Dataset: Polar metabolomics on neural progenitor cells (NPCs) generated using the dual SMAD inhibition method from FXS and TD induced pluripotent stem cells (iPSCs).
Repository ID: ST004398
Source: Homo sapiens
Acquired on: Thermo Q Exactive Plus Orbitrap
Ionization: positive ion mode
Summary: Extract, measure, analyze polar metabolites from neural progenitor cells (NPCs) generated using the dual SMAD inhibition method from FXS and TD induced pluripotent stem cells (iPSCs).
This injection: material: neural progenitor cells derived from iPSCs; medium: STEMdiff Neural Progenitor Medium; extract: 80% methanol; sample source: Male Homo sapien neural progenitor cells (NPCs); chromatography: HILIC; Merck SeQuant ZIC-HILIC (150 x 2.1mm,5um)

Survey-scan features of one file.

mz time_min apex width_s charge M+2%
305.083 10.33 2.5e5 13 - -
349.062 10.33 2.0e5 13 - -
366.150 10.33 1.6e5 10 - -
368.093 10.33 8.5e4 10 - -
181.097 10.33 6.4e4 11 - -
187.108 10.33 5.8e4 83 - -
151.087 10.33 5.6e4 26 - -
170.092 10.33 4.8e4 138 - -
447.039 10.35 2.0e5 14 - -
545.003 10.35 7.0e4 13 - -
389.345 10.35 5.8e4 16 - -
270.315 10.35 5.0e4 109 - -
139.075 10.35 4.6e4 34 - -
85.040 10.35 4.5e4 14 - -
286.958 10.35 4.4e4 11 - -
201.123 10.35 4.4e4 17 - -
192.102 10.35 4.4e4 10 - -
122.060 10.35 3.9e4 30 - -
208.982 10.37 8.6e4 16 - -
223.173 10.37 5.7e4 89 - -
271.226 10.37 5.0e4 29 - -
186.222 10.37 4.3e4 50 - -
290.146 10.40 1.9e5 13 - -
198.112 10.40 6.9e4 60 - -
106.050 10.40 6.1e4 33 - -
168.077 10.40 5.7e4 134 - -
139.050 10.40 5.7e4 37 - -
241.180 10.40 5.1e4 30 - -
213.185 10.40 4.7e4 55 - -
358.876 10.42 1.0e5 17 - -
322.965 10.42 5.4e4 20 - -
81.070 10.42 4.8e4 31 - -
169.097 10.42 3.9e4 19 - -
380.858 10.44 1.8e5 20 - -
313.064 10.44 1.3e5 10 - -
436.866 10.44 9.7e4 36 - -
456.840 10.44 6.3e4 17 - -
373.911 10.44 5.2e4 16 - -
336.140 10.47 5.2e5 9 1 -
291.082 10.47 3.0e5 10 - -
357.934 10.47 1.8e5 24 - -
134.045 10.47 1.7e5 11 - -
278.909 10.47 1.5e5 23 - -
621.443 10.47 9.9e4 17 - -
259.957 10.47 7.2e4 44 - -
484.277 10.47 6.5e4 9 - -
440.824 10.47 5.8e4 16 - -
496.833 10.47 5.1e4 13 - -
321.952 10.47 4.8e4 20 - -
382.865 10.47 4.6e4 10 - -
112.112 10.47 4.5e4 11 - -
275.934 10.47 4.2e4 16 - -
395.086 10.49 4.9e5 11 1 -
709.934 10.49 2.5e5 17 - -
710.220 10.49 1.6e5 19 - -
621.318 10.49 1.1e5 17 - -
710.506 10.49 8.8e4 13 - -
281.939 10.49 7.1e4 22 - -
185.990 10.49 6.5e4 22 - -
399.889 10.49 5.3e4 20 - -
128.082 10.49 4.5e4 20 - -
191.093 10.49 4.3e4 19 - -
236.149 10.49 4.2e4 7 - -
171.141 10.49 3.4e4 11 - -
227.128 10.49 3.4e4 13 - -
175.144 10.52 2.4e5 19 - -
262.907 10.52 2.1e5 20 - -
206.055 10.52 1.1e5 43 - -
290.098 10.52 8.8e4 16 - -
827.921 10.52 7.8e4 16 3 -
458.848 10.52 7.0e4 20 - -
322.874 10.52 4.8e4 16 - -
152.107 10.52 4.6e4 7 - -
176.093 10.52 4.1e4 17 - -
142.948 10.54 7.2e5 23 - -
340.081 10.54 4.3e5 10 - -
300.983 10.54 1.9e5 44 - -
710.363 10.54 1.4e5 22 - -
379.915 10.54 1.3e5 23 - -
709.647 10.54 8.6e4 10 - -
362.063 10.54 8.5e4 9 - -
183.975 10.54 7.0e4 20 - -
174.149 10.54 4.7e4 32 - -
710.077 10.56 2.3e5 19 - -
709.791 10.56 2.1e5 17 - -
330.073 10.56 1.7e5 30 - -
828.088 10.56 9.5e4 13 3 -
621.193 10.56 8.1e4 22 - -
204.007 10.56 6.2e4 27 - -
183.149 10.56 4.8e4 16 - -
242.999 10.56 4.4e4 14 - -
280.984 10.56 4.2e4 12 - -
172.146 10.56 4.1e4 7 - -
171.157 10.56 4.1e4 17 - -
135.067 10.56 3.9e4 36 - -
356.887 10.56 3.9e4 13 - -
223.954 10.56 3.9e4 10 - -
83.050 10.56 3.6e4 9 - -
120.089 10.59 5.1e4 10 - -
168.138 10.59 5.1e4 29 - -
127.050 10.59 4.7e4 19 - -
97.065 10.59 4.5e4 20 - -
111.044 10.59 4.4e4 9 - -
277.967 10.59 4.1e4 14 - -
204.123 10.59 3.5e4 23 - -
300.892 10.61 1.7e5 22 - -
164.930 10.61 1.3e5 23 - -
260.020 10.61 1.0e5 9 - -
158.922 10.61 6.8e4 19 - -
257.005 10.61 6.0e4 7 - -
136.112 10.61 5.0e4 69 - -
153.066 10.61 4.6e4 12 - -
467.997 10.64 6.3e4 10 - -
217.950 10.64 5.0e4 16 - -
197.154 10.64 4.6e4 34 - -
166.123 10.64 4.4e4 22 - -
178.098 10.64 4.0e4 10 - -
284.295 10.64 3.7e4 16 - -
210.149 10.66 5.2e4 37 - -
96.056 10.66 4.8e4 46 - -
83.061 10.68 5.7e5 224 - -
193.108 10.68 4.6e4 112 - -
251.185 10.68 4.2e4 11 - -
113.060 10.68 3.9e4 13 - -
206.152 10.71 5.8e4 14 - -
201.123 10.71 3.9e4 27 - -
108.081 10.71 3.6e4 6 - -
70.571 10.73 8.3e4 7 - -
293.134 10.73 7.7e4 10 - -
590.089 10.73 7.0e4 11 - -
277.103 10.76 5.2e5 10 1 -
248.076 10.76 2.5e5 11 - -
657.122 10.76 2.2e5 11 1 -
259.092 10.76 1.6e5 10 - -
484.116 10.76 1.6e5 11 - -
657.149 10.76 8.3e4 11 - -
365.105 10.76 7.4e4 32 - -
399.144 10.76 6.7e4 17 - -
146.165 10.76 6.1e4 20 - -
749.081 10.76 4.9e4 9 - -
362.211 10.76 4.6e4 19 - -
154.123 10.76 4.3e4 23 - -
184.082 10.76 4.2e4 30 - -
187.097 10.76 3.9e4 16 - -
669.079 10.78 5.3e5 11 1 46
188.176 10.78 5.1e5 56 1 -
651.115 10.78 2.2e5 10 1 -
308.082 10.78 2.0e5 11 - -
309.165 10.78 1.7e5 11 - -
153.288 10.78 5.4e4 6 - -
184.065 10.78 5.3e4 19 - -
204.087 10.78 4.9e4 36 - -
111.075 10.78 4.5e4 17 - -
310.096 10.78 4.4e4 53 - -
258.110 10.78 3.7e4 36 - -
125.096 10.78 3.6e4 13 - -
262.050 10.80 3.3e5 20 - -
691.060 10.80 5.6e4 7 - -
89.108 10.80 5.0e4 23 - -
85.040 10.80 5.0e4 42 - -
126.128 10.80 4.7e4 37 - -
733.106 10.83 1.3e5 16 - -
250.051 10.83 8.4e4 16 - -
257.153 10.83 6.9e4 112 - -
120.102 10.83 6.7e4 42 - -
755.088 10.83 6.2e4 14 - -
213.094 10.83 5.0e4 60 - -
278.211 10.83 3.6e4 10 - -
245.077 10.85 2.9e5 13 - -
711.126 10.85 1.1e5 10 - -
231.061 10.85 8.4e4 9 - -
285.069 10.85 8.3e4 13 - -
212.105 10.85 5.9e4 24 - -
188.128 10.85 5.6e4 130 - -
190.050 10.85 5.2e4 185 - -
97.065 10.85 4.9e4 29 - -
128.082 10.85 4.9e4 27 - -
137.065 10.85 4.5e4 14 - -
134.045 10.85 4.4e4 11 - -
306.075 10.85 4.4e4 19 - -
120.089 10.85 3.4e4 13 - -
271.053 10.88 4.8e5 10 - -
129.139 10.88 7.7e4 109 - -
287.027 10.88 6.5e4 9 - -
150.103 10.88 6.4e4 63 - -
139.050 10.88 5.4e4 101 - -
277.032 10.88 4.6e4 9 - -
183.149 10.88 4.4e4 16 - -
171.142 10.88 3.6e4 23 - -
181.086 10.88 3.1e4 7 - -
164.128 10.90 7.6e4 20 - -
259.021 10.90 6.0e4 10 - -
174.112 10.90 4.6e4 33 - -
181.097 10.90 4.0e4 17 - -
389.345 10.90 3.7e4 22 - -
142.939 10.92 2.1e5 9 - -
202.997 10.92 7.8e4 7 - -
388.181 10.92 7.6e4 53 - -
164.921 10.92 6.0e4 9 - -
300.974 10.92 5.9e4 7 - -
244.024 10.92 5.8e4 7 - -
168.102 10.92 4.9e4 35 - -
169.097 10.92 4.2e4 29 - -
101.035 10.92 4.1e4 13 - -
547.972 10.95 5.1e5 11 1 18
506.958 10.95 4.4e5 11 1 -
506.944 10.95 3.3e5 13 1 22
604.922 10.95 2.1e5 11 - -
528.942 10.95 1.5e5 11 - -
523.972 10.95 1.2e5 14 - -
566.925 10.95 7.0e4 9 - -
561.969 10.95 6.8e4 7 - -
212.085 10.95 5.7e4 62 - -
188.115 10.95 5.6e4 9 - -
200.128 10.95 4.5e4 59 - -
563.949 10.95 4.2e4 6 - -
144.077 10.95 4.2e4 14 - -
522.932 10.95 3.9e4 9 - -
569.953 10.95 3.9e4 6 - -
232.169 10.95 3.8e4 33 - -
530.033 10.97 1.7e5 11 - -
626.904 10.97 1.0e5 11 - -
524.956 10.97 1.0e5 11 - -
103.087 10.97 6.2e4 53 - -
544.942 10.97 4.6e4 9 - -
169.086 10.97 4.5e4 26 - -
125.060 10.97 3.7e4 40 - -
702.898 11.00 4.8e4 7 - -
192.032 11.00 4.2e4 14 - -
185.154 11.00 4.1e4 17 - -
115.054 11.00 3.7e4 11 - -
228.123 11.00 3.4e4 16 - -
243.026 11.02 2.7e5 14 - -
698.971 11.02 5.7e4 6 - -
127.075 11.02 3.7e4 19 - -
297.057 11.04 3.1e5 11 1 -
278.012 11.04 7.7e4 11 - -
846.944 11.04 6.3e4 6 - -
98.985 11.04 5.4e4 20 - -
124.112 11.04 4.9e4 42 - -
165.077 11.04 4.8e4 130 - -
99.044 11.04 4.7e4 24 - -
222.149 11.04 3.9e4 13 - -
136.112 11.04 3.9e4 13 - -
264.071 11.07 2.7e5 13 - -
256.030 11.07 2.3e5 10 - -
236.998 11.07 2.0e5 13 - -
225.016 11.07 1.4e5 14 - -
286.053 11.07 9.8e4 10 - -
274.040 11.07 8.3e4 11 - -
109.029 11.07 6.1e4 14 - -
324.997 11.07 5.5e4 14 - -
410.957 11.07 4.5e4 9 - -
284.961 11.07 4.3e4 17 - -
273.189 11.07 4.3e4 75 - -
161.082 11.07 4.1e4 13 - -
164.107 11.07 3.9e4 9 - -
284.197 11.09 3.1e5 208 - -
309.129 11.09 2.1e5 14 - -
386.061 11.09 1.7e5 16 - -
354.007 11.09 1.2e5 13 - -
127.039 11.09 1.2e5 17 - -
241.180 11.09 4.1e4 29 - -
186.149 11.09 3.9e4 11 - -
400.970 11.12 2.8e5 14 - -
460.949 11.12 1.2e5 14 - -
382.959 11.12 8.1e4 16 - -
378.959 11.12 7.7e4 17 - -
724.963 11.12 7.1e4 10 - -
580.909 11.12 6.0e4 22 - -
558.926 11.12 5.8e4 13 - -
680.999 11.12 5.7e4 9 - -
207.005 11.12 5.3e4 9 - -
482.022 11.12 5.1e4 7 - -
340.019 11.12 4.8e4 19 - -
275.175 11.12 4.2e4 22 - -
97.085 11.12 3.5e4 17 - -
384.967 11.14 3.6e5 24 - -
440.962 11.14 1.9e5 17 - -
403.999 11.14 9.3e4 16 - -
702.981 11.14 8.8e4 12 - -
406.949 11.14 8.2e4 23 - -
422.952 11.14 6.9e4 19 - -
161.128 11.14 6.7e4 20 - -
482.931 11.14 6.2e4 17 - -
425.981 11.14 5.9e4 9 - -
400.941 11.14 5.8e4 22 - -
216.123 11.14 5.6e4 34 - -
251.185 11.14 5.1e4 50 - -
186.008 11.14 4.4e4 7 - -
99.067 11.14 4.3e4 10 - -
241.216 11.14 4.3e4 26 - -
166.123 11.14 3.7e4 9 - -
197.128 11.14 3.6e4 33 - -
152.107 11.14 3.6e4 7 - -
181.097 11.14 3.5e4 14 - -
182.092 11.14 3.3e4 14 - -
365.105 11.16 7.0e4 112 - -
524.900 11.16 6.5e4 24 - -
135.067 11.16 3.9e4 12 - -
140.071 11.16 3.8e4 16 - -
130.123 11.16 3.7e4 9 - -
444.031 11.19 1.8e5 13 - -
323.996 11.19 1.5e5 14 - -
628.067 11.19 4.7e4 7 - -
169.122 11.19 4.4e4 13 - -
122.060 11.19 4.3e4 46 - -
195.138 11.19 4.1e4 58 - -
306.075 11.19 3.6e4 14 - -
606.084 11.21 1.7e5 12 - -
373.321 11.21 3.3e4 7 - -
200.165 11.24 4.7e4 22 - -
483.992 11.26 5.9e5 14 1 -
298.187 11.26 8.2e4 36 - -
189.179 11.26 4.5e4 20 - -
227.200 11.26 4.4e4 82 - -
153.066 11.26 3.6e4 20 - -
505.960 11.28 1.2e5 13 - -
82.066 11.28 4.3e4 16 - -
212.103 11.28 4.0e4 13 - -
236.149 11.28 3.9e4 20 - -
142.052 11.28 3.2e4 12 - -
113.060 11.28 3.1e4 12 - -
139.112 11.28 3.1e4 14 - -
505.977 11.31 1.3e5 13 - -
603.938 11.31 4.5e4 12 - -
83.050 11.31 4.3e4 47 - -
129.055 11.33 5.8e4 82 - -
131.053 11.33 4.9e4 17 - -
392.995 11.33 4.9e4 9 - -
371.013 11.33 3.4e4 9 - -
254.175 11.33 3.3e4 14 - -
165.102 11.33 3.3e4 22 - -
351.151 11.38 5.1e5 12 1 -
328.075 11.38 4.4e5 10 1 -
353.003 11.38 9.8e4 13 - -
263.087 11.40 2.5e5 12 - -
218.984 11.40 1.4e5 84 - -
344.049 11.40 1.0e5 10 - -
191.093 11.40 4.8e4 55 - -
165.071 11.40 4.5e4 63 - -
124.052 11.40 3.8e4 10 - -
198.124 11.40 3.8e4 16 - -
184.133 11.40 3.0e4 10 - -
297.916 11.43 4.9e4 14 - -
154.123 11.43 4.2e4 36 - -
147.055 11.43 2.9e4 16 - -
114.128 11.45 4.9e4 82 - -
259.957 11.45 4.2e4 50 - -
300.891 11.48 1.2e5 72 - -
174.112 11.48 6.2e4 49 - -
244.033 11.48 5.6e4 74 - -
380.858 11.48 5.1e4 72 - -
107.086 11.48 4.0e4 66 - -
103.087 11.48 3.9e4 7 - -
201.123 11.48 3.9e4 32 - -
241.180 11.48 3.8e4 24 - -
243.178 11.48 3.2e4 16 - -
185.990 11.50 4.6e4 19 - -
177.087 11.52 2.0e5 17 - -
204.087 11.52 3.1e4 12 - -
204.123 11.52 3.0e4 13 - -
200.128 11.55 5.3e4 82 - -
278.910 11.55 4.6e4 37 - -
133.092 11.55 3.8e4 10 - -
222.149 11.55 3.6e4 33 - -
424.102 11.57 6.7e5 10 1 -
177.061 11.57 6.5e4 14 - -
171.157 11.57 3.8e4 79 - -
362.211 11.57 3.4e4 12 - -
369.249 11.60 3.4e5 22 1 -
446.084 11.60 1.8e5 12 - -
155.079 11.60 1.3e5 16 - -
204.007 11.60 6.6e4 76 - -
253.043 11.60 5.4e4 14 - -
286.958 11.60 5.3e4 42 - -
96.056 11.60 4.8e4 84 - -
195.059 11.60 4.4e4 12 - -
134.094 11.60 4.3e4 13 - -
260.997 11.60 3.8e4 17 - -
185.128 11.62 2.7e5 24 2 -
186.222 11.62 5.0e4 69 - -
120.056 11.62 4.9e4 47 - -
466.112 11.64 1.2e5 12 - -
147.055 11.64 4.9e4 30 - -
127.050 11.64 4.7e4 82 - -
124.053 11.64 3.5e4 17 - -
306.075 11.67 3.3e5 12 - -
139.075 11.67 4.6e4 55 - -
181.097 11.67 4.5e4 19 - -
166.123 11.67 3.8e4 23 - -
182.092 11.67 3.4e4 17 - -
328.057 11.69 1.2e5 12 - -
183.975 11.69 6.0e4 79 - -
127.123 11.69 5.3e4 20 - -
137.065 11.69 5.0e4 33 - -
169.086 11.69 4.7e4 61 - -
164.107 11.69 4.2e4 48 - -
190.126 11.69 3.8e4 22 - -
173.129 11.69 3.2e4 10 - -
